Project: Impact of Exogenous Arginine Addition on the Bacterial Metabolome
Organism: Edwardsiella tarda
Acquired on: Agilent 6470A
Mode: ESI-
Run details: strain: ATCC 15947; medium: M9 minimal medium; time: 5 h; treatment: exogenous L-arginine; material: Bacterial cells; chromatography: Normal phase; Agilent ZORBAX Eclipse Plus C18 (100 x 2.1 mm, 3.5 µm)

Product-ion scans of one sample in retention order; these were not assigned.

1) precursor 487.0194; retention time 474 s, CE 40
78.958 (36.60)
86.946 (18.98)
94.889 (20.25)
112.062 (19.04)
219.964 (100.00)
219.990 (39.77)
355.008 (25.00)
386.988 (26.22)

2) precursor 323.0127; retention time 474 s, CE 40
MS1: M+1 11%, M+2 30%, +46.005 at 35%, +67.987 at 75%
62.039 (21.46)
78.958 (26.39)
178.992 (28.88)
198.998 (57.13)
214.994 (25.68)
216.989 (47.09)
218.833 (99.46)
218.856 (100.00)
219.951 (40.14)
242.985 (39.82)
254.987 (26.66)
262.994 (24.05)
283.006 (27.98)
302.987 (68.55)

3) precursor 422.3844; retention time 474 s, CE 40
78.958 (12.38)
140.011 (4.49)
196.037 (8.61)
225.186 (100.00)
226.189 (5.04)

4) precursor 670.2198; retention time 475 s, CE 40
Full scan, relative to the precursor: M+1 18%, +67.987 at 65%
55.015 (14.20)
59.013 (57.28)
78.958 (16.42)
112.985 (14.31)
122.106 (12.89)
196.038 (25.39)
217.979 (15.97)
219.011 (100.00)
269.212 (29.47)
466.257 (76.95)
495.584 (16.60)
520.790 (16.10)
534.248 (24.04)
651.052 (14.93)

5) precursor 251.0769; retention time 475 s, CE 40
79.956 (21.13)
81.952 (81.13)
112.985 (100.00)
114.989 (59.71)
162.999 (20.66)
182.988 (40.47)
190.993 (34.01)
204.893 (18.03)
221.963 (31.08)
221.989 (63.06)
230.986 (37.04)
231.008 (22.77)
232.130 (22.45)

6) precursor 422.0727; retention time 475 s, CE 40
78.958 (13.21)
140.011 (4.42)
196.037 (8.09)
225.186 (100.00)

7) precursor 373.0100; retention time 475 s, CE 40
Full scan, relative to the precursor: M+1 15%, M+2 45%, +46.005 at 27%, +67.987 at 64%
118.091 (32.97)
133.022 (31.64)
146.960 (95.89)
174.955 (81.08)
228.988 (73.86)
248.996 (44.96)
304.914 (100.00)
332.986 (54.19)
352.986 (75.66)

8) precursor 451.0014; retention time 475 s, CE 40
56.927 (9.71)
78.958 (15.72)
79.896 (13.73)
110.975 (20.83)
119.134 (10.90)
218.909 (100.00)
253.216 (55.03)
264.990 (11.60)
283.231 (18.25)
283.265 (46.04)

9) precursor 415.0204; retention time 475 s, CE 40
167.087 (12.74)
185.077 (23.27)
218.800 (100.00)
271.001 (10.66)
334.993 (12.54)
354.988 (14.26)
374.983 (17.96)

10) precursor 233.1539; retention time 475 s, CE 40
92.951 (5.80)
100.881 (5.95)
116.995 (11.77)
136.931 (21.59)
143.029 (6.29)
164.926 (39.79)
166.991 (7.07)
212.997 (10.46)
220.239 (37.96)
233.155 (100.00)

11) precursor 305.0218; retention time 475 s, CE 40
92.994 (5.17)
118.965 (16.03)
146.960 (58.11)
154.992 (10.13)
161.000 (5.16)
174.955 (100.00)
216.989 (9.14)
220.237 (11.28)
224.853 (7.97)
224.995 (5.58)
229.832 (5.23)
244.983 (9.22)
264.990 (15.33)
284.996 (10.94)

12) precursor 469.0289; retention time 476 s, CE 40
59.013 (58.98)
78.958 (100.00)
112.985 (68.02)
153.017 (41.24)
218.031 (45.53)
248.958 (66.75)
264.991 (65.09)
271.219 (66.31)

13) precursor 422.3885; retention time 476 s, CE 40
78.958 (13.40)
140.011 (4.14)
196.037 (9.17)
225.186 (100.00)
226.189 (5.71)

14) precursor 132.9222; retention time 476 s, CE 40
100.932 (4.31)
115.920 (100.00)
116.919 (8.62)
117.917 (5.66)
132.922 (10.71)

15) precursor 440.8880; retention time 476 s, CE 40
72.977 (23.95)
146.960 (67.33)
174.955 (82.81)
224.834 (34.08)
224.858 (37.23)
299.124 (22.36)
304.913 (100.00)
380.976 (24.80)
433.278 (25.63)

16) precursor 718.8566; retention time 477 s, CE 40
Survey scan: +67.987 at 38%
146.960 (43.97)
174.955 (100.00)
221.081 (61.77)
242.944 (45.90)
253.217 (17.46)
310.932 (35.18)
378.919 (34.33)
452.165 (13.49)
563.979 (14.78)

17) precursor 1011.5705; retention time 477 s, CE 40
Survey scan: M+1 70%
78.958 (61.96)
96.968 (5.29)
101.871 (4.12)
152.995 (100.00)
253.216 (24.52)
267.232 (28.08)
302.864 (4.43)
546.285 (13.64)
560.303 (12.45)
1011.573 (36.33)

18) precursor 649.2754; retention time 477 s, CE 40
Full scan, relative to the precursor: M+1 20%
51.931 (19.65)
56.988 (15.33)
78.958 (100.00)
90.885 (18.37)
104.952 (16.83)
152.994 (87.70)
171.005 (53.52)
187.836 (16.61)
649.279 (37.38)

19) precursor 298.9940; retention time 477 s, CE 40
78.958 (50.51)
79.956 (100.00)
94.924 (25.72)
116.994 (22.33)
152.995 (73.19)
188.996 (18.58)
224.851 (34.44)
232.985 (18.04)
238.993 (29.98)
259.000 (28.99)
267.233 (61.04)
272.937 (16.89)
278.986 (65.97)
298.992 (88.86)

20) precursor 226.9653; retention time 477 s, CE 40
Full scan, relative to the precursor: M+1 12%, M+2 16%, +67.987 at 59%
70.998 (7.97)
86.993 (12.32)
92.995 (8.99)
102.988 (16.24)
114.988 (16.32)
130.982 (91.94)
131.984 (5.63)
142.991 (8.67)
158.977 (100.00)
159.007 (5.90)
162.997 (8.13)
178.992 (7.14)
206.987 (7.53)
219.018 (31.15)

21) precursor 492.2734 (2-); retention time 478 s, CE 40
75.068 (15.59)
78.958 (44.95)
146.583 (15.17)
152.995 (86.62)
183.518 (15.05)
218.268 (30.52)
218.315 (46.29)
224.857 (19.86)
227.201 (100.00)
267.234 (88.77)
298.410 (15.56)
424.242 (33.81)
492.279 (69.87)
830.533 (19.18)

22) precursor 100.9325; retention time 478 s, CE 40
86.000 (7.28)
100.932 (100.00)

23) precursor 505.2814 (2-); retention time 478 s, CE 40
78.958 (28.93)
152.995 (61.77)
164.926 (32.08)
206.283 (14.14)
219.373 (61.33)
219.401 (35.72)
253.217 (100.00)
267.233 (85.64)
278.104 (15.39)
340.983 (19.06)
391.380 (15.17)
484.988 (14.75)
505.281 (36.25)
757.363 (16.78)

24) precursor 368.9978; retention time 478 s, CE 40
53.084 (17.05)
112.985 (22.03)
136.931 (38.94)
164.927 (84.18)
174.955 (38.53)
199.169 (36.67)
200.172 (100.00)
201.175 (24.84)
216.988 (32.69)
232.915 (31.71)
326.268 (18.51)
328.984 (50.73)
348.990 (29.05)

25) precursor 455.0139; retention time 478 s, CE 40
68.068 (21.48)
78.958 (18.25)
109.869 (16.58)
112.984 (51.66)
152.995 (41.72)
198.781 (18.91)
219.760 (86.67)
225.185 (53.47)
226.190 (100.00)
227.201 (25.29)
250.965 (23.90)
290.986 (28.12)
310.993 (22.29)
332.141 (17.91)

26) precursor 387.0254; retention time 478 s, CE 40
112.984 (80.36)
116.994 (41.59)
222.999 (37.21)
316.987 (33.22)
326.984 (58.47)
330.135 (33.63)
366.983 (100.00)

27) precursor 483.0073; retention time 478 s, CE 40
61.080 (55.47)
78.958 (73.19)
88.891 (58.35)
224.838 (88.13)
224.859 (100.00)
364.032 (56.54)
397.387 (60.89)
461.078 (58.94)

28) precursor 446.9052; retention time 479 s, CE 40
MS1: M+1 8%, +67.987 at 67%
78.958 (4.54)
118.965 (4.44)
146.960 (46.00)
152.995 (8.50)
174.955 (100.00)
218.269 (21.81)
242.943 (42.04)
249.154 (3.95)
310.932 (5.07)
379.111 (5.28)
379.192 (3.89)

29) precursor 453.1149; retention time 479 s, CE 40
78.958 (11.51)
79.956 (4.84)
112.984 (100.00)
152.995 (20.78)
180.972 (18.73)
225.186 (90.33)
227.031 (3.20)
248.960 (34.52)
249.152 (17.80)
316.946 (5.62)
317.140 (6.59)

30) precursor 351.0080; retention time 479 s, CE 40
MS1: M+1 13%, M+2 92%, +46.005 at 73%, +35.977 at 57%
185.956 (53.04)
216.988 (63.65)
246.998 (64.15)
290.987 (100.00)
330.990 (56.10)

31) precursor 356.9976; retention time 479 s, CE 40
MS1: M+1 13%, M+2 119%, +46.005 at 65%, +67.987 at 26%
74.035 (27.17)
191.140 (28.03)
221.266 (100.00)
240.989 (33.28)
264.317 (28.88)
266.988 (55.03)
316.986 (85.50)

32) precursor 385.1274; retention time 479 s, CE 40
79.956 (4.91)
112.984 (100.00)
180.972 (13.95)
248.961 (11.63)
249.153 (21.26)
317.140 (4.67)

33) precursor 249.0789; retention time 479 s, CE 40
79.956 (100.00)
80.964 (3.14)
112.984 (24.75)

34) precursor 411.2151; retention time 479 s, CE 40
59.013 (83.79)
78.958 (36.79)
138.908 (15.00)
205.845 (14.61)
206.897 (83.74)
213.185 (24.48)
214.189 (40.04)
218.884 (100.00)
243.196 (85.60)
274.885 (64.11)
283.241 (12.99)
293.927 (12.92)
337.183 (12.82)
390.992 (16.63)

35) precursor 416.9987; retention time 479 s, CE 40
102.956 (18.99)
165.039 (20.61)
220.039 (100.00)
272.996 (25.34)
290.983 (21.79)
376.995 (27.08)
416.996 (69.82)

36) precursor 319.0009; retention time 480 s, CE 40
79.956 (24.17)
81.952 (31.05)
112.985 (34.55)
114.989 (20.87)
136.893 (9.78)
194.986 (9.45)
214.993 (11.99)
220.000 (10.11)
224.855 (12.66)
250.156 (22.58)
251.148 (100.00)
259.000 (8.81)
278.987 (22.91)
298.992 (23.43)

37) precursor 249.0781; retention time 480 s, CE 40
79.956 (100.00)
80.964 (3.77)
112.984 (23.72)

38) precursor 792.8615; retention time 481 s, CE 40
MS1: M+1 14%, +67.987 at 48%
112.984 (59.08)
165.815 (8.89)
217.823 (100.00)
248.960 (22.69)
316.947 (17.66)
384.936 (13.65)

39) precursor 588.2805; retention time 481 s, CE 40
112.984 (100.00)
180.972 (12.21)
204.102 (6.34)
219.137 (22.58)
219.163 (5.80)
221.117 (11.91)
225.186 (5.16)
248.960 (41.38)
249.152 (11.06)
266.104 (8.61)
316.948 (23.96)
336.146 (6.28)
453.226 (5.50)
588.285 (26.15)

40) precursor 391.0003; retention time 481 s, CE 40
89.117 (37.22)
199.110 (42.51)
266.986 (100.00)
350.983 (47.89)

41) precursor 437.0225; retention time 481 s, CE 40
136.931 (31.81)
164.926 (75.78)
164.997 (30.44)
184.093 (27.17)
218.753 (21.62)
224.853 (41.43)
231.268 (22.19)
239.201 (42.80)
252.989 (38.26)
268.233 (32.81)
269.212 (100.00)
272.995 (34.84)
346.919 (85.60)
407.336 (23.29)

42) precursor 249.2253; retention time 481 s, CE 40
79.956 (100.00)
80.964 (3.29)
112.984 (25.89)

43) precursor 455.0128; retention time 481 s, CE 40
73.960 (3.15)
78.958 (24.37)
90.004 (3.16)
109.909 (3.26)
112.984 (4.06)
121.871 (3.28)
152.995 (34.23)
153.998 (6.10)
225.185 (45.07)
226.189 (100.00)
227.034 (3.78)
227.193 (12.09)
290.987 (6.52)
455.007 (5.83)

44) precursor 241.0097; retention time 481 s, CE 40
59.017 (12.96)
104.952 (100.00)
110.975 (43.82)
154.991 (35.33)
220.984 (41.63)

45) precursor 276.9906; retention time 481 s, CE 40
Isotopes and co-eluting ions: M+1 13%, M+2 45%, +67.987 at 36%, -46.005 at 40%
140.994 (27.35)
192.989 (91.46)
193.006 (20.03)
209.006 (18.94)
216.989 (37.64)
224.838 (26.06)
224.860 (25.17)
228.989 (37.25)
233.154 (30.67)
236.995 (23.64)
256.983 (36.76)
276.992 (100.00)

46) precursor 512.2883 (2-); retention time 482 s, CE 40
78.958 (17.99)
152.995 (39.14)
217.801 (34.52)
217.828 (35.50)
227.649 (5.90)
246.865 (6.26)
253.217 (11.32)
267.233 (100.00)
268.237 (7.04)
303.463 (7.45)
392.984 (5.62)
512.286 (44.09)
737.454 (6.22)
757.342 (12.76)

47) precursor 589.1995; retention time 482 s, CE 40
112.984 (100.00)
180.972 (16.36)
217.803 (4.69)
217.816 (3.81)
225.184 (12.01)
248.960 (46.53)
249.152 (11.17)
316.947 (22.06)
317.139 (4.98)
384.936 (5.08)
453.225 (12.74)

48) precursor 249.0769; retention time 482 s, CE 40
79.956 (100.00)
80.964 (3.17)
112.984 (29.00)

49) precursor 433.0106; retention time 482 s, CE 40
117.062 (12.76)
219.160 (100.00)
297.150 (17.82)
352.991 (16.16)
413.003 (21.18)

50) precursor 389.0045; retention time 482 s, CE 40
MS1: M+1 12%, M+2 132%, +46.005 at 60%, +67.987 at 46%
93.982 (17.79)
116.927 (100.00)
126.999 (20.10)
268.046 (21.28)
297.009 (20.15)
328.990 (28.37)
368.990 (20.80)

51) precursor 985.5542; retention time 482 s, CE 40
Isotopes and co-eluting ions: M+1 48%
73.958 (4.54)
78.958 (74.17)
118.046 (5.70)
150.980 (4.90)
152.995 (100.00)
218.752 (17.93)
218.780 (24.30)
227.201 (25.51)
267.233 (22.25)
520.268 (20.61)
542.225 (4.98)
560.301 (10.60)
862.720 (5.31)
985.555 (23.80)

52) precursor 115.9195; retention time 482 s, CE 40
99.925 (33.47)
100.925 (1.61)
115.920 (100.00)

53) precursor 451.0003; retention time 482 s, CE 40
78.958 (32.96)
110.974 (30.00)
129.166 (15.22)
221.282 (36.84)
253.217 (100.00)
309.004 (16.15)
334.040 (17.68)

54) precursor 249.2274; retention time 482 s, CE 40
79.956 (100.00)
80.964 (3.02)
112.984 (33.96)

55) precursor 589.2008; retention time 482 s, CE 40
78.957 (3.01)
112.984 (100.00)
152.995 (5.02)
180.972 (16.61)
219.101 (14.66)
225.184 (11.73)
248.960 (45.97)
249.152 (11.85)
316.948 (26.29)
317.140 (4.93)
453.226 (8.35)

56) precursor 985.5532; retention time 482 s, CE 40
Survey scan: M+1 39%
78.958 (74.95)
96.968 (7.73)
152.995 (100.00)
219.219 (25.07)
219.245 (12.03)
227.201 (32.25)
267.233 (26.81)
520.268 (15.78)
560.301 (14.56)
985.551 (29.49)

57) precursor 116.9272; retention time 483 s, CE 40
99.925 (17.72)
100.925 (3.07)
116.928 (100.00)

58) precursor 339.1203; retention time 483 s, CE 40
96.959 (18.20)
132.976 (13.79)
171.102 (100.00)
190.227 (12.29)
250.993 (14.38)
271.228 (48.88)
278.986 (16.28)
290.985 (28.76)
298.993 (29.13)
324.875 (11.99)
339.122 (28.78)

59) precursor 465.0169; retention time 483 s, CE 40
78.958 (18.29)
82.969 (16.49)
90.932 (22.41)
115.920 (18.09)
170.215 (15.42)
212.954 (16.71)
229.243 (15.92)
267.232 (100.00)
268.235 (38.84)
296.268 (16.39)
297.244 (33.74)
328.821 (18.25)
373.055 (17.24)
397.141 (42.82)

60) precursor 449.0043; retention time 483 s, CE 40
178.116 (12.56)
218.965 (100.00)
251.202 (34.38)
264.863 (11.00)
281.213 (19.97)
281.248 (20.28)
400.819 (13.40)
408.987 (17.47)

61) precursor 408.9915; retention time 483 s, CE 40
78.958 (37.50)
152.994 (31.57)
213.184 (100.00)
219.069 (55.57)
219.096 (84.67)
225.802 (19.09)
388.989 (19.41)
408.990 (34.30)

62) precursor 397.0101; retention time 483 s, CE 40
78.958 (11.35)
90.932 (12.02)
115.919 (4.57)
130.944 (3.68)
146.922 (11.42)
167.087 (100.00)
192.928 (17.55)
218.767 (27.76)
229.042 (11.41)
353.037 (4.75)
367.087 (6.14)
381.106 (34.36)
381.158 (4.16)
397.011 (8.78)

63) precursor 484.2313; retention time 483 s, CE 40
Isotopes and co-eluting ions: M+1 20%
78.958 (100.00)
96.968 (8.00)
223.037 (17.25)
251.297 (5.19)
484.232 (40.67)

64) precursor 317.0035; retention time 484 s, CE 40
79.956 (12.68)
112.985 (100.00)
180.972 (9.88)
249.153 (39.21)

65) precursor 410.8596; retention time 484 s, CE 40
59.012 (4.02)
78.958 (10.51)
138.910 (4.68)
140.010 (3.78)
196.038 (6.98)
206.897 (17.13)
213.185 (100.00)
214.189 (10.16)
218.941 (8.83)
224.834 (3.89)
224.855 (4.01)
243.197 (7.20)
274.886 (9.25)
390.994 (4.64)

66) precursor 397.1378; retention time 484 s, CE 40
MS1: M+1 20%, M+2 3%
78.957 (2.77)
90.932 (5.84)
115.919 (1.66)
146.922 (2.91)
167.087 (25.24)
192.928 (3.86)
217.830 (11.28)
217.856 (2.11)
229.043 (2.41)
356.987 (1.40)
367.090 (1.34)
376.985 (1.43)
381.107 (8.15)
397.138 (100.00)

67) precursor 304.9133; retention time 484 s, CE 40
118.965 (12.52)
146.960 (71.04)
153.146 (6.27)
174.955 (100.00)
175.959 (6.74)
191.819 (6.20)
216.989 (16.49)
244.981 (8.05)
264.990 (18.53)
284.995 (8.94)
304.917 (8.76)

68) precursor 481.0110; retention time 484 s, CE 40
61.920 (11.45)
78.958 (14.28)
152.995 (12.76)
218.952 (100.00)
253.217 (33.08)
425.454 (13.79)

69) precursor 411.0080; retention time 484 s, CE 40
59.013 (29.15)
78.958 (21.00)
110.101 (15.45)
121.928 (14.55)
138.910 (23.38)
138.926 (16.72)
150.192 (14.15)
206.897 (73.54)
213.185 (100.00)
214.189 (42.60)
243.196 (34.03)
248.965 (15.94)
274.886 (55.86)
306.980 (16.72)

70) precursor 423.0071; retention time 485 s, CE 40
78.958 (24.91)
111.133 (3.39)
152.995 (20.31)
196.037 (6.93)
214.048 (5.10)
225.186 (100.00)
226.188 (18.77)
227.203 (4.00)
246.942 (3.79)
254.221 (4.41)
255.233 (6.92)
278.984 (6.02)
405.257 (4.13)

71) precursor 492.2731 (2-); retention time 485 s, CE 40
72.343 (15.70)
78.958 (35.79)
152.995 (41.46)
158.261 (13.59)
219.424 (96.29)
227.201 (100.00)
267.232 (78.22)
316.500 (16.65)
377.415 (14.34)
419.631 (17.00)
492.273 (54.54)

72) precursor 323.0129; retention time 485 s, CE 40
86.985 (19.40)
96.959 (33.20)
135.865 (16.08)
136.014 (18.86)
178.992 (19.65)
198.998 (35.50)
219.005 (15.91)
219.031 (100.00)
219.057 (40.16)
234.999 (19.30)
254.993 (17.93)
262.992 (24.72)
265.148 (60.94)
302.989 (53.27)

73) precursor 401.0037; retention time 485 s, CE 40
50.011 (8.92)
57.068 (8.00)
96.959 (44.82)
112.985 (16.13)
133.979 (9.10)
170.968 (10.64)
175.948 (8.42)
252.052 (8.76)
265.147 (100.00)
333.133 (14.72)
340.982 (19.93)
360.993 (12.50)

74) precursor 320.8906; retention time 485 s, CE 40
104.994 (17.50)
116.928 (100.00)
240.989 (26.88)
254.988 (25.24)
259.198 (15.98)
260.995 (18.90)
280.984 (27.66)
300.990 (30.81)

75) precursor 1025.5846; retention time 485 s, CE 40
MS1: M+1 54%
78.958 (80.62)
96.968 (9.35)
152.995 (100.00)
267.233 (44.87)
560.298 (29.03)
993.582 (9.83)
1025.594 (27.95)

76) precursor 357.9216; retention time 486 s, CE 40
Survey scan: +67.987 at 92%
50.705 (54.39)
71.435 (58.79)
84.553 (62.84)
219.504 (100.00)
219.545 (57.86)
224.844 (85.84)
251.631 (59.67)
318.981 (71.88)
338.988 (69.43)

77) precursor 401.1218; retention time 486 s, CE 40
72.932 (6.08)
96.959 (47.80)
112.985 (21.01)
119.845 (7.10)
132.047 (8.09)
218.131 (10.86)
218.157 (64.70)
265.148 (100.00)
290.986 (9.38)
333.137 (18.29)
340.985 (12.05)
378.025 (7.62)
380.993 (7.16)

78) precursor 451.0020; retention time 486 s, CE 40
78.958 (32.50)
110.974 (40.99)
152.993 (19.31)
221.203 (73.78)
225.185 (25.81)
252.108 (25.42)
253.218 (100.00)
283.229 (26.07)

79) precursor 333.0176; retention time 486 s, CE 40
96.959 (57.32)
219.962 (3.64)
265.148 (100.00)
266.151 (3.72)

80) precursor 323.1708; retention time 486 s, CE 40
66.035 (17.90)
73.906 (15.32)
96.959 (48.46)
102.957 (12.81)
178.991 (16.52)
216.989 (28.81)
218.211 (50.93)
218.238 (100.00)
219.005 (14.69)
252.991 (15.05)
262.996 (17.90)
265.148 (96.09)
280.004 (12.68)
302.987 (52.10)

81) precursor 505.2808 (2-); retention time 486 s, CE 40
78.958 (22.72)
152.995 (48.66)
164.926 (42.07)
174.955 (25.15)
218.208 (49.34)
218.222 (44.41)
224.854 (22.24)
232.915 (24.05)
239.202 (22.85)
240.205 (45.65)
253.218 (81.15)
267.233 (100.00)
437.253 (34.74)
505.284 (44.21)

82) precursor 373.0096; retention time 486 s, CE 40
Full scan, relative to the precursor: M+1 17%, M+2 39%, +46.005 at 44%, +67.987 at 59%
84.864 (29.96)
146.960 (69.70)
174.955 (100.00)
228.988 (73.32)
248.995 (38.59)
250.270 (36.54)
269.003 (56.86)
304.914 (73.44)
352.983 (57.66)

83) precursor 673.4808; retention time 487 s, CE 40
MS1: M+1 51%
53.981 (4.42)
78.958 (5.40)
110.984 (4.84)
112.985 (6.57)
178.228 (5.47)
207.967 (5.44)
218.899 (37.96)
218.925 (10.93)
255.233 (35.79)
265.150 (14.26)
267.233 (100.00)
333.134 (7.46)
569.818 (5.33)
673.486 (20.45)

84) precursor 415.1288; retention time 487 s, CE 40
73.045 (6.41)
78.958 (6.26)
142.026 (7.18)
185.078 (45.56)
218.224 (52.29)
218.251 (14.29)
282.242 (6.56)
326.985 (8.36)
374.990 (6.44)
395.922 (6.64)
399.096 (10.19)
415.129 (100.00)

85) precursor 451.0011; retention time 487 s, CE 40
78.063 (18.02)
78.958 (23.54)
110.974 (42.63)
125.899 (18.52)
174.168 (19.01)
196.930 (18.16)
219.931 (19.38)
224.846 (24.83)
224.869 (18.12)
225.186 (33.18)
253.216 (100.00)
283.228 (38.92)
290.755 (19.45)

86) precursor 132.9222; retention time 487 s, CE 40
100.932 (4.33)
115.919 (100.00)
116.919 (8.74)
117.917 (5.63)
132.922 (12.48)

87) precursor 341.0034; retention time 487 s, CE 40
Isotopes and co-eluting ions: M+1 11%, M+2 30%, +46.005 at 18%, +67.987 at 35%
50.948 (28.32)
78.958 (100.00)
109.865 (25.41)
154.817 (27.47)
205.160 (47.88)
208.056 (30.03)
216.989 (63.95)
236.995 (54.20)
252.989 (62.71)
300.991 (51.09)
320.997 (40.47)
324.800 (30.74)

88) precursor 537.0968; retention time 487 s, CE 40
78.958 (16.10)
96.959 (46.85)
112.984 (25.85)
152.995 (11.90)
253.220 (11.12)
265.148 (100.00)
333.135 (38.43)
371.228 (9.63)

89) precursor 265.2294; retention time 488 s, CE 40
96.959 (100.00)

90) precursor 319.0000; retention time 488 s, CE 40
71.031 (17.65)
103.067 (16.44)
112.984 (95.12)
114.989 (54.25)
194.987 (28.54)
214.991 (22.06)
218.878 (100.00)
218.904 (59.67)
250.156 (23.34)
251.151 (28.10)
278.988 (61.52)
298.994 (56.30)
318.998 (70.46)

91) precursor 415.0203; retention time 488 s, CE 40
78.084 (7.61)
79.003 (7.98)
167.087 (10.42)
169.046 (13.14)
185.077 (100.00)
218.890 (18.22)
218.928 (10.12)
224.846 (11.26)
374.996 (8.89)
399.096 (14.65)
